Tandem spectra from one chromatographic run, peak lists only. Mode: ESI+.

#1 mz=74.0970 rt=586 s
56.0502(47.1)
57.0342(2.2)
57.0705(2.4)
74.0969(100.0)

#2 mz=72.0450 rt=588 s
54.0345(5.7)
55.0185(10.8)
55.0549(100.0)
56.0501(7.6)
57.0580(37.1)
69.6072(7.8)
70.0656(4.2)
72.0449(52.6)

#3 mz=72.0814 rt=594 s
53.0392(1.0)
54.0344(0.9)
55.0186(3.1)
55.0549(24.9)
56.0501(1.5)
57.0580(9.4)
70.0657(1.1)
72.0813(100.0)

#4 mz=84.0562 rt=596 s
56.0502(54.6)
57.0535(100.0)
84.0562(63.0)

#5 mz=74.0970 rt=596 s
56.0502(59.2)
57.0342(3.2)
74.0969(100.0)

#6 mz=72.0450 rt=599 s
53.0393(5.1)
54.0345(4.1)
55.0185(10.9)
55.0549(100.0)
56.0501(7.9)
57.0579(39.3)
72.0449(43.4)

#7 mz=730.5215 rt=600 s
107.0492(4.8)
175.0758(3.7)
193.0860(4.1)
195.1008(3.9)
221.0804(11.8)
239.0910(25.9)
257.1011(16.7)
294.1329(5.6)
369.2249(3.7)
391.2825(3.6)
432.1974(3.8)
506.2710(14.4)
618.3957(17.8)
730.5211(100.0)

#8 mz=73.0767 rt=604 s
56.0502(64.2)
73.0765(100.0)

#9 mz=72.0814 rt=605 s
53.0392(0.9)
54.0345(1.4)
55.0186(3.5)
55.0549(26.4)
56.0502(2.3)
57.0580(10.8)
70.0656(1.1)
72.0813(100.0)

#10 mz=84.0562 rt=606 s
56.0502(55.8)
57.0535(100.0)
67.0296(4.1)
67.0547(4.8)
84.0562(65.0)

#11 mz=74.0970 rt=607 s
56.0502(56.6)
57.0342(3.3)
74.0969(100.0)

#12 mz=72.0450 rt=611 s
53.0393(4.0)
54.0345(3.9)
55.0186(13.4)
55.0550(100.0)
56.0501(7.9)
57.0580(43.5)
70.0657(5.4)
72.0450(43.3)

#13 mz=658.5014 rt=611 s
83.1016(1.3)
102.9309(1.1)
227.0895(1.6)
297.2051(2.5)
322.1248(4.7)
340.4075(1.8)
386.1397(1.5)
416.2401(1.9)
434.2504(14.2)
477.3179(2.0)
500.3129(1.4)
546.3777(14.0)
658.4999(100.0)

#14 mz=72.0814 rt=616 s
53.0393(0.9)
54.0345(0.9)
55.0185(3.6)
55.0549(27.0)
56.0502(2.5)
57.0580(10.8)
70.0657(1.4)
72.0813(100.0)

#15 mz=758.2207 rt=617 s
73.0474(43.2)
91.0577(94.0)
114.0734(35.2)
149.0444(27.1)
167.0551(37.8)
225.0427(28.8)
239.0937(18.5)
283.0303(16.3)
299.0610(100.0)
344.9745(17.6)
355.0702(21.0)
359.0278(31.7)
415.0352(19.0)
429.0868(17.5)

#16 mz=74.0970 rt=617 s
56.0502(54.0)
57.0343(2.6)
74.0969(100.0)

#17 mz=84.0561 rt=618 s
56.0502(53.9)
57.0535(100.0)
67.0297(4.9)
67.0547(4.1)
84.0562(70.5)

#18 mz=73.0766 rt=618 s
56.0502(62.0)
56.0582(8.2)
73.0765(100.0)

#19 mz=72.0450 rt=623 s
53.0393(4.3)
54.0345(3.5)
55.0186(15.7)
55.0550(100.0)
56.0502(7.2)
57.0580(42.0)
70.0657(5.5)
72.0449(47.0)

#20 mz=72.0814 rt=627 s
53.0393(1.2)
54.0345(1.3)
55.0186(3.7)
55.0549(25.4)
56.0501(1.6)
57.0580(10.1)
70.0657(1.6)
72.0813(100.0)

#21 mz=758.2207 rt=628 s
73.0473(45.7)
91.0577(96.7)
114.0735(36.3)
149.0448(31.2)
167.0553(48.5)
225.0427(33.9)
239.0943(26.2)
281.0494(15.6)
283.0296(17.0)
299.0609(100.0)
344.9749(20.9)
359.0275(27.2)
415.0362(13.6)
429.0884(18.0)

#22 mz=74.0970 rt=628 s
56.0502(54.7)
57.0342(4.5)
57.0705(1.7)
74.0969(100.0)

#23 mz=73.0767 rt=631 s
56.0502(60.7)
73.0765(100.0)

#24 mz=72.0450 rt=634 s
53.0393(4.9)
55.0186(16.9)
55.0550(100.0)
56.0502(7.7)
57.0580(40.2)
70.0656(5.1)
72.0450(38.1)

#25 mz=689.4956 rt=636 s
204.0214(1.5)
353.1206(5.5)
465.2468(12.0)
577.3708(11.9)
689.4939(100.0)

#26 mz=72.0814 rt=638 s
53.0394(1.1)
55.0185(4.0)
55.0549(24.7)
56.0501(1.9)
57.0580(10.1)
70.0657(1.4)
72.0813(100.0)

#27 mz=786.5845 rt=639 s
108.1051(2.2)
212.1472(2.6)
346.0489(2.8)
376.1370(4.2)
432.2000(13.7)
450.2095(15.8)
457.6646(3.2)
461.3313(2.9)
488.2622(3.3)
540.9689(2.5)
544.3238(4.5)
562.3321(22.9)
674.4560(12.5)
786.5827(100.0)

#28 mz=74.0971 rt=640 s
56.0502(39.4)
57.0342(2.9)
57.0706(1.6)
74.0969(100.0)

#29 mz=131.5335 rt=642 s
69.0704(5.3)
86.0969(100.0)
91.0296(6.5)
114.1540(3.3)

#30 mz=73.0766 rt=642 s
56.0502(73.7)
73.0765(100.0)

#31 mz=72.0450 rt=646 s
53.0394(3.1)
55.0186(18.0)
55.0550(100.0)
56.0502(7.3)
57.0580(42.0)
70.0657(5.9)
72.0449(40.2)

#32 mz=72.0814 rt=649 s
53.0393(1.3)
55.0185(5.1)
55.0549(28.2)
56.0502(2.0)
57.0580(11.1)
70.0657(1.5)
72.0813(100.0)

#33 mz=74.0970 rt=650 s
56.0502(34.1)
57.0342(2.1)
57.0706(1.4)
74.0969(100.0)

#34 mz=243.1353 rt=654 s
100.8799(6.6)
106.9504(7.5)
120.0558(11.1)
130.9673(5.3)
161.0819(100.0)
179.0921(6.9)
185.0824(7.1)
190.0463(5.4)
202.1090(64.9)
220.1188(39.2)
231.8130(7.8)
243.1352(38.2)

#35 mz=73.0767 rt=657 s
56.0502(71.7)
71.2845(3.9)
73.0766(100.0)

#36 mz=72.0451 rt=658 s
54.0346(3.9)
55.0186(22.1)
55.0550(100.0)
56.0502(9.2)
57.0580(42.3)
70.0657(5.5)
72.0450(48.9)

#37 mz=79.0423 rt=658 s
52.0190(100.0)
79.0422(14.6)

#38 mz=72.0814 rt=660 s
53.0393(0.9)
55.0186(5.3)
55.0550(25.1)
56.0502(1.8)
57.0580(10.2)
70.0658(1.1)
72.0813(100.0)

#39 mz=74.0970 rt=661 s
56.0502(32.1)
57.0343(1.7)
74.0969(100.0)

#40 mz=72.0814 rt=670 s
53.0393(0.9)
55.0186(6.1)
55.0550(28.6)
56.0502(2.1)
57.0580(12.3)
70.0658(1.3)
72.0814(100.0)

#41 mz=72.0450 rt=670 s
53.0393(3.2)
55.0186(23.9)
55.0550(100.0)
56.0502(8.3)
57.0580(44.3)
70.0657(4.3)
72.0449(35.7)

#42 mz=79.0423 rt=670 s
52.0190(100.0)
79.0422(16.0)

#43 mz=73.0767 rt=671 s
56.0502(76.3)
73.0766(100.0)

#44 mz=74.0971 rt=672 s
56.0502(33.5)
57.0342(2.0)
57.0707(1.4)
74.0970(100.0)

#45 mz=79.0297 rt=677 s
52.0189(100.0)
79.0296(11.1)

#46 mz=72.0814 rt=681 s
53.0394(1.0)
55.0186(6.2)
55.0550(24.7)
56.0502(2.0)
57.0580(11.0)
70.0659(1.1)
72.0813(100.0)

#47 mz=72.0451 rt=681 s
53.0393(3.5)
55.0186(25.1)
55.0550(100.0)
56.0502(7.5)
57.0580(42.4)
70.0657(5.8)
72.0450(37.8)

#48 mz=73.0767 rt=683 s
56.0502(73.6)
71.3692(3.9)
73.0766(100.0)

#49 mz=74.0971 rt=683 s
56.0502(31.5)
57.0342(2.1)
57.0706(1.1)
74.0970(100.0)

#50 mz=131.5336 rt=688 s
86.0968(100.0)
88.0045(3.6)
105.0448(5.8)

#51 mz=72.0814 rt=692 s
53.0393(0.9)
55.0185(7.3)
55.0549(27.1)
56.0502(2.5)
57.0580(10.6)
70.0657(1.4)
72.0813(100.0)

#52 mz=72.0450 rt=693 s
53.0393(3.8)
55.0186(25.6)
55.0549(100.0)
56.0502(7.5)
57.0580(40.6)
70.0657(5.5)
72.0449(40.2)

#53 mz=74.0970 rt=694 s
56.0502(29.9)
57.0342(2.0)
57.0706(1.5)
74.0970(100.0)

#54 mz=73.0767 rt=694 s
56.0502(95.1)
73.0766(100.0)

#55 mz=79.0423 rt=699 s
52.0189(100.0)
79.0422(13.1)

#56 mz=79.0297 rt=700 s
52.0189(100.0)
79.0295(13.3)

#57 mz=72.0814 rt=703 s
53.0393(0.9)
55.0186(6.5)
55.0550(29.8)
56.0502(2.6)
57.0580(11.3)
70.0656(1.5)
72.0813(100.0)

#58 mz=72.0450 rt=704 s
53.0393(5.2)
55.0186(23.3)
55.0550(100.0)
56.0501(7.2)
57.0580(42.3)
70.0657(6.0)
72.0449(36.7)

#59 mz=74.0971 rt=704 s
56.0502(34.5)
57.0342(2.3)
57.0706(1.1)
74.0970(100.0)

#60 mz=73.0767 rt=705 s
56.0502(92.3)
73.0766(100.0)

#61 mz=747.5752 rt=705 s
57.0755(2.3)
60.0370(2.4)
85.0763(3.8)
218.0503(2.6)
277.0181(3.2)
411.2013(3.6)
523.3241(12.5)
616.1523(2.7)
635.4485(14.4)
747.5728(100.0)

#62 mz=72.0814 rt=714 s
53.0393(1.0)
54.0346(0.8)
55.0186(7.1)
55.0550(24.7)
56.0502(2.1)
57.0580(10.9)
70.0657(1.7)
72.0813(100.0)

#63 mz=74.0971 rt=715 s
56.0502(29.7)
57.0342(2.4)
57.0706(1.1)
74.0970(100.0)

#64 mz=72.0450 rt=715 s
53.0392(4.3)
55.0186(23.3)
55.0550(100.0)
56.0502(8.2)
57.0580(40.8)
70.0657(5.3)
72.0450(35.2)

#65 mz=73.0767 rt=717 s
56.0502(76.0)
73.0765(100.0)

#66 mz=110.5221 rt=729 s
72.9377(7.3)
77.9993(11.9)
78.9994(3.1)
87.0045(100.0)
88.0046(81.2)
90.9480(3.4)
96.0096(13.1)
97.0099(41.3)
99.0134(4.8)
106.0152(3.9)

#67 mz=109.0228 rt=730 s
70.9423(5.9)
71.9407(3.2)
74.9981(7.3)
77.0016(16.1)
86.0068(100.0)
95.0120(12.4)
98.0138(12.4)
109.0226(6.5)

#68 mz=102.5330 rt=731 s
56.9655(100.0)
70.0131(11.4)
79.0184(35.7)
88.0236(18.9)

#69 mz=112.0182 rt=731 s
70.9424(4.3)
88.0046(7.0)
89.0023(100.0)
97.0098(4.1)
98.0075(54.5)
107.0127(3.9)
112.0181(3.7)

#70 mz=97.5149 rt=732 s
56.9429(8.0)
56.9655(100.0)
71.1051(4.0)

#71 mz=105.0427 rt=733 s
60.9583(100.0)
78.9691(4.5)
81.0149(22.1)
90.0197(7.2)
93.0246(6.2)

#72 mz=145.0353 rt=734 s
62.9297(47.9)
103.9558(15.1)
121.9662(100.0)
122.0193(27.3)
145.0351(4.5)

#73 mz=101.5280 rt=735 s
56.9655(100.0)
70.0131(19.2)
79.0183(48.1)
88.0235(10.9)

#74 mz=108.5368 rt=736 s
70.9423(5.1)
77.0016(12.9)
86.0068(100.0)
88.9527(3.6)
95.0120(12.9)

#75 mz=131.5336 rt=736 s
78.9975(5.4)
80.9931(4.6)
86.0969(9.7)
97.0080(13.2)
99.0036(47.2)
104.0088(3.8)
122.0194(100.0)

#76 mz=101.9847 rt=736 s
56.9655(100.0)
70.0132(13.4)
79.0184(48.1)
88.0236(20.6)

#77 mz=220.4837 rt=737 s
50.9742(3.4)
56.9655(11.8)
70.9542(11.9)
84.9602(49.1)
90.9770(29.7)
102.9703(5.8)
125.9859(5.0)
143.9968(4.1)
156.9742(14.3)
172.9521(5.7)
174.9849(100.0)
195.9686(3.6)
196.9701(4.2)
198.0007(38.9)

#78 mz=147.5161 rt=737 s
64.9279(32.5)
78.9976(5.3)
84.9602(11.4)
88.9527(6.1)
97.0081(9.0)
105.9540(6.8)
122.0193(7.0)
123.9645(52.5)
124.0150(100.0)
142.0249(6.7)

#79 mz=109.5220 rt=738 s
72.9377(3.4)
77.9993(12.8)
86.0068(4.9)
87.0044(100.0)
96.0097(11.0)

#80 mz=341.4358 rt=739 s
84.9601(58.6)
102.9706(7.7)
158.9276(37.1)
176.9382(35.4)
186.9229(7.3)
199.9539(5.4)
204.9328(17.3)
214.9170(24.1)
222.9437(6.3)
227.9487(6.1)
232.9278(100.0)
250.9380(45.0)
255.9432(27.1)
273.9549(10.7)

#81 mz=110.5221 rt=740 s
56.9655(5.4)
60.0451(3.1)
72.9377(8.0)
77.9992(11.9)
87.0044(100.0)
88.0046(23.8)
88.0234(5.4)
90.9480(4.3)
96.0096(10.9)
97.0098(12.3)
99.0142(4.0)

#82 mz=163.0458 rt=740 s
80.9456(3.1)
84.9602(8.6)
116.9663(4.6)
122.0192(6.6)
138.0341(7.0)
139.9821(8.7)
140.0298(100.0)
163.0457(53.9)

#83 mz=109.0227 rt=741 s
56.9656(6.6)
70.9424(3.1)
71.9409(4.4)
74.9981(7.0)
77.0016(12.5)
84.0034(3.0)
86.0068(100.0)
88.9527(3.4)
95.0119(12.9)
98.0138(15.4)
109.0227(5.8)

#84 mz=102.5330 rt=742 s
56.9655(100.0)
70.0133(7.4)
79.0184(34.0)
88.0234(16.9)

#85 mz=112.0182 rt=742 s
56.9656(16.0)
61.0406(3.5)
68.0081(11.3)
70.9424(12.0)
71.0709(5.4)
77.0134(17.7)
88.0049(3.7)
88.0238(4.3)
89.0023(100.0)
98.0077(55.7)
107.0129(3.0)
112.0180(3.2)

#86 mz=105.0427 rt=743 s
60.9584(100.0)
81.0148(9.4)
82.9935(5.0)
90.0204(9.4)
96.0567(5.7)
105.0447(9.2)

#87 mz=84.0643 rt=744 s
56.0502(100.0)
57.0704(4.1)
67.0548(3.6)
71.9223(3.8)

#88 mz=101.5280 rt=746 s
56.9655(100.0)
70.0131(19.5)
79.0183(50.6)
88.0235(12.1)

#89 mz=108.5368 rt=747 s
56.9655(8.0)
67.0548(10.7)
77.0016(15.2)
86.0068(100.0)
95.0118(8.7)

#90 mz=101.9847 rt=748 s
56.9655(100.0)
70.0131(11.6)
79.0184(50.6)
88.0235(19.6)

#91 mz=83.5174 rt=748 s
55.0549(8.9)
56.0502(100.0)
60.9585(17.5)
62.9390(7.3)

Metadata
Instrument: Q Exactive Plus
Method: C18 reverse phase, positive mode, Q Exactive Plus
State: NC
Setting: city: Wilmington
Extract: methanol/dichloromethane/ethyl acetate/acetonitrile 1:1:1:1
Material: backyard soil
Title: Universtiy of Oklahoma USA soils 2019
